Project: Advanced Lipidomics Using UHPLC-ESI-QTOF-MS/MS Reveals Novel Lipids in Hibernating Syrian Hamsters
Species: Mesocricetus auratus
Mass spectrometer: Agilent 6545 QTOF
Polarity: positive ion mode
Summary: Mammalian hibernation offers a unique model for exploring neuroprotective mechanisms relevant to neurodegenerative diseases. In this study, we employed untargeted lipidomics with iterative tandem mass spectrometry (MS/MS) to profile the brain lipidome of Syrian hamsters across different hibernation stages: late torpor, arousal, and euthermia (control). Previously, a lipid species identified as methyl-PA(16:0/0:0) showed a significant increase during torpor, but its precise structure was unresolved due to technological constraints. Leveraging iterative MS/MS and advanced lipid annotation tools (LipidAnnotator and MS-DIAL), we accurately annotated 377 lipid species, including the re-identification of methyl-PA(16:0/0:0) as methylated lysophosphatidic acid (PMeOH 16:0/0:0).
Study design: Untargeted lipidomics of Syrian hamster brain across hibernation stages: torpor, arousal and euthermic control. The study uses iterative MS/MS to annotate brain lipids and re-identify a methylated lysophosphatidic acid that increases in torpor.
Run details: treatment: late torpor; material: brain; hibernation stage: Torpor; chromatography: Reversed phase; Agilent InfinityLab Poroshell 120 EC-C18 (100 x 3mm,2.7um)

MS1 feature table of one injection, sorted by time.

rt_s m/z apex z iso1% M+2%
861 813.011 5.6e2 - - -
862 862.784 1.3e3 - - -
862 461.286 8.0e2 - - -
862 179.118 5.2e2 - - -
862 498.401 5.2e2 - - -
862 222.151 5.2e2 - - -
862 282.253 5.2e2 - - -
862 436.386 4.4e2 - - -
863 929.827 1.1e3 1 80 -
863 465.388 9.4e2 - - -
863 120.984 6.2e2 - - -
863 214.982 5.5e2 - - -
863 585.445 5.2e2 - - -
863 803.013 5.0e2 - - -
864 995.859 2.6e3 1 68 30
864 285.334 1.1e3 - - -
864 765.577 7.8e2 - - -
864 413.266 6.9e2 - - -
864 349.020 6.3e2 - - -
864 954.832 6.3e2 1 78 -
864 763.765 5.8e2 - - -
864 736.997 4.9e2 - - -
865 110.084 9.0e2 - - -
865 457.410 7.1e2 - - -
865 355.033 6.7e2 - - -
865 370.432 5.6e2 - - -
865 960.952 4.9e2 - - -
865 351.194 4.9e2 - - -
865 150.127 4.6e2 - - -
865 321.227 4.5e2 - - -
865 637.625 4.4e2 - - -
866 920.911 1.2e3 1 67 -
866 116.107 6.4e2 - - -
867 466.370 5.9e2 - - -
867 320.294 5.9e2 - - -
867 957.859 5.5e2 - - -
867 177.013 5.4e2 - - -
867 273.184 5.2e2 - - -
867 439.148 4.6e2 - - -
867 571.429 4.6e2 - - -
